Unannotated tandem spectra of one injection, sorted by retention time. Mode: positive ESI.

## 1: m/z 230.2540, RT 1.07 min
69.0762 6
70.0684 12
85.0472 6
86.0605 7
91.0583 11
95.0537 7
105.0716 6
111.0599 5
112.0257 12
116.0573 8
117.0794 9
125.0756 100
126.0762 20
128.0681 12
141.0626 10
145.0811 7
153.1055 10
158.0890 9
180.9351 5
181.0985 64
182.1007 16
212.2495 8

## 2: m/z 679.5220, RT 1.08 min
100.1144 30
139.0908 4
182.1576 21
209.1693 67
210.1541 82
211.1577 9
226.1945 9
227.1778 5
228.1686 7
309.2541 5
326.2872 15
336.2333 13
337.2245 9
343.3104 6
435.3385 14
436.3235 6
452.3690 9
453.3521 7
552.4545 9
661.5114 17
662.5065 6
679.5204 100

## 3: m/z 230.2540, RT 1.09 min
70.0669 45
84.0482 44
91.0589 22
98.0446 31
103.0577 13
107.0540 16
111.0525 38
115.0596 13
121.0690 16
125.0740 100
126.0761 19
128.0606 21
130.0709 18
132.0546 12
145.0611 22
153.0726 12
166.0622 16
167.0726 13
181.0991 68
182.1071 34
185.0935 18
211.1125 12

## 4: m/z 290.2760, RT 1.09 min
88.0786 100
118.0898 12
242.2525 77
243.2547 11

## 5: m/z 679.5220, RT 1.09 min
100.1147 33
139.0907 6
182.1575 19
209.1693 61
210.1530 90
211.1590 6
226.1960 12
227.1810 7
228.1658 5
309.2518 5
326.2862 19
336.2331 18
337.2287 7
343.3125 4
435.3410 11
436.3381 9
452.3669 12
453.3600 11
552.4561 9
661.5129 12
662.5159 5
679.5215 100

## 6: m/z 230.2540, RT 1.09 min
77.0415 7
82.0796 8
84.0493 17
84.0878 6
91.0612 7
98.0655 6
100.0751 7
115.0578 10
116.0566 6
121.0874 6
125.0742 100
126.0755 14
128.0639 21
131.0925 7
143.0514 10
145.0720 10
146.0407 6
153.1113 17
160.0929 9
167.0967 13
181.1040 20
182.1046 14

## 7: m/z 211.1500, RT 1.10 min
70.0687 100
71.0685 6
72.0452 9
77.0424 7
79.0582 7
85.0439 7
86.0999 29
91.0569 6
98.0624 68
99.0664 5
107.0528 18
108.0550 6
114.0943 12
125.0741 9
137.0762 6
138.1306 49
139.1311 10
140.1481 8
153.0706 20
154.0775 41
170.1560 9
211.1539 5

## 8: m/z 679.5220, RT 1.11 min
100.1145 35
139.0932 6
182.1573 29
209.1703 63
210.1542 96
211.1589 10
226.2003 10
227.1833 4
309.2590 9
326.2853 19
327.2790 4
336.2370 18
337.2210 6
343.3085 4
435.3391 9
436.3215 7
452.3644 9
453.3692 9
552.4553 9
661.5069 12
662.5220 5
679.5217 100

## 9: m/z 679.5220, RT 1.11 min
100.1153 39
128.0729 6
182.1585 25
209.1689 100
210.1537 88
227.1788 5
228.1622 17
309.2617 13
326.2856 25
327.2878 6
336.2316 18
343.3029 8
355.2487 6
435.3335 10
436.3310 9
452.3711 6
453.3591 8
552.4461 13
562.4022 6
661.5059 21
662.5056 8
679.5209 97

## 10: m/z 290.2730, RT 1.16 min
67.0584 5
70.0703 6
88.0783 100
89.0775 10
91.0573 15
97.0645 7
107.0915 6
115.0499 5
119.1020 5
120.0825 8
121.1093 6
122.0580 16
127.9622 6
128.0657 9
132.0817 5
134.0244 5
154.0772 10
180.9188 6
194.9193 5
213.2352 5
217.9484 5
242.2514 69

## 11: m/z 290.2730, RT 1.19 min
81.0728 14
88.0775 100
91.0569 41
93.0735 40
103.0581 11
105.0758 16
107.0873 15
115.0546 10
118.0900 31
120.0892 7
128.0689 10
128.1537 12
131.0795 9
133.0671 9
145.1037 10
159.8820 10
171.1136 9
171.1254 9
183.0666 8
195.0637 8
229.1598 10
242.2537 26

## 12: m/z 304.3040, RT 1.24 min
144.0857 8
165.0750 9
198.9326 5
207.8788 16
209.8813 4
212.2420 100
213.2432 25

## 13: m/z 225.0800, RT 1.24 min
77.0421 54
78.0468 8
79.0571 12
85.0314 15
91.0574 100
92.0642 12
103.0588 15
105.0358 27
105.0749 8
107.0528 7
108.0588 8
113.0269 20
115.0570 10
119.0517 17
120.0586 9
121.0688 9
123.0806 6
131.0502 19
137.0301 13
147.0470 18
148.0543 12
163.0737 8

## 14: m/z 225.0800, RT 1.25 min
65.0400 5
77.0417 46
79.0560 6
85.0306 13
91.0574 100
92.0653 14
103.0530 18
105.0362 23
105.0746 8
113.0267 22
115.0592 14
119.0506 16
120.9546 7
123.0823 12
131.0533 9
135.0863 5
137.0260 6
147.0475 21
148.0542 4
149.0663 5
151.0785 5
207.0690 6

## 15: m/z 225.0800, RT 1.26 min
68.9979 8
77.0430 51
79.0560 33
84.0854 11
85.0277 7
91.0572 100
92.0617 33
93.0538 10
103.0612 16
105.0380 30
105.0735 13
108.0617 13
113.0177 10
119.0420 15
119.0548 9
123.0842 21
131.0517 15
133.0309 12
147.0458 27
151.0798 10
168.0773 9
194.0760 8

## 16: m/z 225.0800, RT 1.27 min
68.9995 15
77.0417 56
83.0149 33
85.0360 56
91.0581 100
95.0931 20
100.1178 18
103.0558 56
105.0410 22
111.0015 17
115.0533 18
123.0797 40
130.0758 42
131.0508 39
135.0419 20
141.0739 19
147.0534 27
152.0786 26
167.0865 23
175.0443 19
177.0635 43
209.0666 26

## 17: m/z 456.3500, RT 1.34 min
88.1131 10
100.0760 16
100.1153 32
109.0628 8
111.0460 24
128.0753 13
140.0799 8
164.1517 8
170.1586 100
171.1593 11
175.1185 9
182.1584 67
198.1502 45
208.0454 9
210.1520 67
211.1530 21
230.0400 14
241.0775 8
242.1727 11
255.1165 10
259.2036 10
410.2300 8

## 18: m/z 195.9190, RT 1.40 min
71.9616 5
79.9866 9
83.0485 5
83.0733 6
93.0457 5
105.0716 6
107.9516 7
108.0887 5
111.0843 5
120.9439 11
120.9565 8
127.0635 4
135.0916 7
138.9559 100
139.9522 5
140.9553 19
153.0809 7
156.1783 5
156.9651 30
174.9738 6
175.9876 5
181.0788 6

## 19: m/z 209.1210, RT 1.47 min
77.0315 5
77.0418 11
78.0082 4
91.0605 8
95.0532 12
107.0524 100
108.0546 14
115.0567 8
120.9536 4
135.0833 14

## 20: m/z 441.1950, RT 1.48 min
78.9916 9
79.0577 8
91.0525 39
105.0737 100
106.0740 15
107.0544 14
115.0538 17
120.9980 16
133.0656 47
135.0165 9
135.0844 35
140.0140 9
145.1072 9
153.0686 10
161.0375 10
173.1034 9
211.0490 12
213.0904 8
237.0677 10
255.1545 10
293.1448 14
347.8221 15

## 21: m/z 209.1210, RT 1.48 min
77.0416 19
95.0511 14
107.0521 100
108.0558 8
115.0576 4
135.0834 14

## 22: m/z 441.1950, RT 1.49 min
102.0507 5
105.0740 7
107.0545 6
115.0600 10
120.9960 13
131.0476 6
133.0690 26
134.0410 6
135.0838 21
161.0004 8
177.0366 9
183.0127 5
193.0343 9
194.0312 5
203.0625 4
208.0859 4
209.1294 8
211.0488 9
231.0579 5
253.0596 13
347.8259 7
441.1947 100

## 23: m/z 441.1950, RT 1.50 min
77.0415 6
79.0585 8
91.0571 8
103.0584 14
105.0741 100
107.0510 12
115.0581 14
120.9895 7
120.9991 13
133.0692 44
135.0831 17
145.0677 6
163.0256 6
167.0188 6
173.1024 8
175.0249 7
186.0633 9
193.0374 9
197.0927 5
211.0524 10
309.0841 5
441.2007 73

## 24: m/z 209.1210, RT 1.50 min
77.0412 16
79.0583 4
91.0580 6
95.0515 9
107.0520 100
108.0557 8
135.0837 13

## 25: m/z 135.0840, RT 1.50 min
77.0419 86
78.0403 5
79.0609 4
89.0312 6
91.0587 33
92.0240 5
95.0523 8
107.0522 100
108.0579 13
115.0617 10
120.0640 9

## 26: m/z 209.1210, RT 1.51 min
77.0419 14
91.0561 4
95.0518 9
107.0522 100
108.0568 6
135.0831 17

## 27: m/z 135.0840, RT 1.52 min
77.0413 100
78.0451 7
79.0566 7
91.0587 23
95.0563 5
105.0722 7
107.0523 71
108.0496 5
115.0541 7
119.0467 7
120.0635 7

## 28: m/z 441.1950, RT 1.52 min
79.0552 7
103.0593 10
105.0732 100
106.0746 9
107.0523 13
115.0571 11
117.0658 6
120.9978 8
133.0683 48
135.0859 22
145.0688 10
163.0215 5
173.0992 7
177.0440 6
183.0189 7
193.0383 17
211.0486 16
223.0417 7
249.0595 9
291.0833 5
441.1946 65

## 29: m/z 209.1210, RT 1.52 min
77.0425 10
79.0551 4
95.0522 7
107.0523 100
108.0554 6
135.0831 13

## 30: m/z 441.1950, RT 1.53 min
105.0718 5
107.0511 4
115.0573 13
117.0756 5
131.0524 7
133.0671 43
133.1421 3
134.0711 5
135.0147 4
135.0829 17
145.0693 5
163.0246 4
173.0978 8
174.1038 4
193.0359 10
194.0372 3
203.0602 4
211.0478 22
213.0357 4
231.0488 4
249.0654 4
441.1932 100

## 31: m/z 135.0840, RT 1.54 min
62.0189 4
65.0407 10
77.0423 94
91.0567 40
93.0746 7
95.0522 10
107.0529 100
118.0671 5
119.0394 7

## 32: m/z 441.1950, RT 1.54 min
77.0428 5
79.0604 5
103.0584 9
105.0732 100
106.0734 6
107.0521 15
115.0577 9
117.0728 6
128.0573 7
133.0687 67
135.0141 12
135.0840 17
145.1080 7
155.0860 7
163.0231 9
180.0092 9
193.0362 19
195.0478 4
197.0464 5
211.0420 18
366.8242 5
441.1962 86

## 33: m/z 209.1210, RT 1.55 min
77.0417 11
95.0528 8
107.0525 100
108.0564 6
135.0844 18

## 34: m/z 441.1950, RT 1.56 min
105.0729 15
107.0540 7
115.0568 8
120.9993 19
131.0599 12
133.0714 26
135.0128 8
135.0815 10
156.0203 7
183.0176 14
191.0767 8
193.0371 11
207.0274 7
211.0510 32
223.0514 9
228.0694 6
231.0493 16
233.0682 14
245.1056 7
286.0617 8
305.0719 10
441.1929 100

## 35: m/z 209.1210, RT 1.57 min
77.0417 19
78.9877 16
95.0518 13
107.0514 100
108.0557 8
115.0559 6
135.0827 12
136.0814 4

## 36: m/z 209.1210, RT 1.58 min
72.0490 6
77.0411 16
78.9887 24
79.0536 5
79.0599 10
80.0638 5
81.0787 5
96.9651 9
96.9728 5
101.0651 7
107.0525 100
108.0467 8
108.0558 6
122.9486 6
123.0189 5
127.0563 5
128.0630 8
135.0813 31
139.0636 5
141.0223 5
146.0627 9
154.0104 8

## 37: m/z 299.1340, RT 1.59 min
72.0481 7
88.0221 5
103.9573 8
105.9560 7
116.0564 74
117.0578 8
119.9656 5
121.9158 34
123.9141 23
148.0291 6
149.9465 100
151.9459 40
153.9347 4
167.9587 9
169.9570 9
190.9710 7

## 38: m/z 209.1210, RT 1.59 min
72.0459 6
72.0536 6
77.0377 13
77.0443 7
78.9867 16
96.9630 19
97.0632 5
104.9588 8
106.9574 6
107.0507 100
108.0586 24
120.0448 15
120.9615 6
122.9504 9
128.0630 6
135.0756 30
140.9601 7
142.0821 6
146.0668 10
147.0730 6
154.0576 14
198.0763 6

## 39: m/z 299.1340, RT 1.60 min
72.0453 5
88.0239 16
100.0706 10
100.0824 6
103.9598 19
116.0566 78
118.0484 5
121.9148 22
121.9244 4
123.9139 9
149.9453 100
151.9476 12
153.9444 5
167.9568 18
169.9534 10
186.2240 7

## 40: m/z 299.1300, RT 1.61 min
100.0786 7
103.9608 9
115.0573 4
116.0560 100
116.1571 6
117.0597 8
121.9166 36
123.9122 17
134.0089 5
148.0278 5
149.9478 84
151.9447 41
156.1570 7
158.1893 5
167.9614 6
169.9539 7
186.2288 8
188.2335 4
192.9747 5

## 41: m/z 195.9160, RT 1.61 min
67.0573 7
77.0426 14
78.9841 5
98.0064 5
111.0738 6
115.0570 4
120.9472 8
124.9703 4
125.0737 4
128.0620 6
132.9673 11
138.9538 100
139.9623 5
141.0719 6
149.0613 6
150.0474 5
152.0508 4
156.9673 42
156.9965 14
157.9637 7
166.0074 5
181.0683 5

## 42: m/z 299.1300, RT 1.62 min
79.0510 10
88.0267 11
100.0790 9
103.9590 11
105.9579 8
116.0567 100
116.0784 5
117.9728 5
121.9152 53
123.9129 23
130.0901 8
148.0313 6
149.9466 85
150.9420 11
151.9449 26
156.1716 5
157.1084 6
158.1921 24
178.9858 5
186.2296 9
190.9780 5
194.0881 5

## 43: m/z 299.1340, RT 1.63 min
72.0473 8
88.0221 7
103.9552 7
105.9593 6
116.0549 100
121.9161 39
123.9160 22
148.0295 6
149.9445 34
151.9438 30
153.9411 5
156.1796 4
158.1918 16
159.1914 4
182.0765 9
186.2195 7
186.2314 4
187.2337 5

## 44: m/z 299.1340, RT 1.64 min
79.0558 9
80.9448 10
88.0256 8
89.9422 8
100.0806 8
103.9593 10
116.0553 60
117.9746 6
121.9117 43
123.9105 21
141.9224 7
149.9480 100
151.9443 44
157.9300 7
158.1936 42
167.0686 17
177.9833 7
180.9238 6
186.2300 21
200.9305 6
216.9521 6
254.1046 7

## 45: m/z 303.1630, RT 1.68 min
88.0243 7
89.0279 5
91.0576 10
105.0761 10
107.0547 26
109.9843 5
117.0628 10
133.0677 18
133.0826 6
134.0639 20
135.0462 100
145.0713 5
150.0388 5
161.9163 4
167.9302 5
175.0702 7
178.0851 15
199.9420 5
201.1070 5
209.8751 19
210.8736 12
244.1670 7

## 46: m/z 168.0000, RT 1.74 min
65.0435 11
68.9840 6
77.0418 13
78.0519 5
80.0553 8
84.9640 4
89.9424 9
90.0374 11
91.0438 6
91.0653 5
106.9917 16
107.0061 8
108.0045 24
108.0515 6
109.0125 52
110.0196 12
124.0232 15
129.0580 6
134.0110 12
134.0643 11
135.0170 100
140.9786 5

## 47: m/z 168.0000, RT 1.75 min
65.0419 7
72.9360 4
77.0427 19
80.0524 12
90.0334 4
96.9678 4
108.0056 11
109.0121 40
110.0201 9
110.0353 5
124.0241 27
128.0664 9
134.0149 4
134.0633 7
135.0171 100
136.0233 25
139.0569 4
168.0003 14

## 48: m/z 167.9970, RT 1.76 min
108.0024 26
109.0126 21
109.9971 6
124.0256 29
127.0479 6
135.0157 100
136.0267 31
137.0122 9
154.0044 4
167.9983 24

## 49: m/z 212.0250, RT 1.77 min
92.0513 8
108.0067 5
109.0134 13
110.0206 5
122.0075 5
124.0242 20
135.0172 56
136.0240 30
165.9809 22
167.9968 100
169.0002 8
169.9921 7
194.0122 5

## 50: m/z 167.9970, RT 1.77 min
65.0381 7
71.9327 5
77.0417 11
80.0533 7
90.0379 6
92.0514 7
96.9665 7
108.0075 18
109.0150 22
110.0194 18
111.0020 6
124.0255 8
134.0626 4
135.0172 100
136.0253 23
167.9997 11

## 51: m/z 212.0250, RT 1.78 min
92.0525 10
108.0051 8
109.0134 21
110.0221 9
124.0243 24
135.0168 83
136.0240 37
165.9824 32
167.9972 100
169.0005 5
169.9937 5
194.0186 4

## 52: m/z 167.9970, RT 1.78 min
80.0519 8
80.9779 7
108.0077 28
109.0121 14
110.0246 15
123.0157 6
124.0249 23
135.0179 100
136.0097 5
136.0285 27
137.0048 9
137.0252 16
167.9990 11

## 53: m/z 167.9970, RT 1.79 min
68.9826 7
77.0411 7
80.0542 6
84.9642 5
90.0371 11
91.0433 6
92.0564 10
93.0550 8
96.9667 5
108.0052 23
109.0137 38
110.0232 10
115.0589 22
124.0223 14
135.0178 100
136.0167 5
136.0301 17
138.0266 9
167.9982 16

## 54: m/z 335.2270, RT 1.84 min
96.9749 10
105.0720 24
109.9886 8
113.0796 6
116.0566 11
124.1096 8
128.0656 7
131.0899 6
145.0671 12
175.0202 7
193.0871 13
205.1432 7
209.8784 7
247.1852 6
250.1445 6
258.8919 20
259.8861 6
269.9150 13
276.8962 100
276.9454 7
277.9007 7
278.8938 19

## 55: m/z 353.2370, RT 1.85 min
116.0550 5
117.0714 7
134.1036 5
155.0883 12
165.0744 21
180.1463 5
185.0659 6
193.0012 6
209.8599 5
209.8701 6
210.8910 6
223.8930 10
229.1474 5
232.8708 7
254.2015 5
255.8746 8
255.8870 11
270.0739 11
310.0960 7
336.1911 7
336.2613 6
353.2343 100

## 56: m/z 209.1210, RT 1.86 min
70.9581 14
72.0462 9
77.0415 7
78.9887 11
79.0578 15
94.0371 8
95.0439 4
96.9652 10
104.9616 5
107.0510 100
111.0461 5
121.0135 5
123.1270 10
125.9012 8
128.9532 5
130.9567 5
135.0716 8
135.0830 14
154.0542 4
167.9989 8
180.0838 4

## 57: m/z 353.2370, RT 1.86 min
67.0594 38
95.0122 67
95.0851 85
107.0630 48
110.0358 38
122.1047 41
127.0471 59
137.0959 57
139.0818 44
139.1071 100
141.1484 38
150.9889 39
164.8731 97
181.1078 64
185.0987 38
209.8810 39
210.0858 74
227.9026 41
254.8099 61
255.1078 44
255.8812 75
273.8867 72

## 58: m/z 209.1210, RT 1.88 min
77.0424 19
78.9883 9
91.0556 14
95.0543 8
96.9629 8
100.0274 5
103.0480 11
107.0526 100
108.0560 17
115.0561 6
120.9508 6
128.0586 6
135.0143 6
135.0837 20
138.1326 4
146.0660 6
167.9122 5
195.0720 5

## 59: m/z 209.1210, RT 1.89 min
62.9963 4
77.9331 6
78.9887 25
79.0583 5
89.9288 5
91.0590 16
95.0504 21
96.9636 9
107.0527 100
108.0529 14
115.0580 6
135.0845 23
140.9641 5
167.9966 5

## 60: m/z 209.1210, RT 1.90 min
77.0415 14
78.9883 8
79.0576 5
95.0501 10
104.0275 4
107.0533 100
108.0578 6
120.0618 5
135.0831 15
146.0652 5

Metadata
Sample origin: Bacillus velezensis and Gaeumannomyces graminis
Instrument: Xevo G2 Q-Tof
Preparation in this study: Extracts from agar cultures analysed by LC-MS on a Xevo G2 Q-Tof, centroid data; three injections per sample.
Setting: co-culture zone, pathogen side
Treatment: co-culture with G. graminis
Dataset: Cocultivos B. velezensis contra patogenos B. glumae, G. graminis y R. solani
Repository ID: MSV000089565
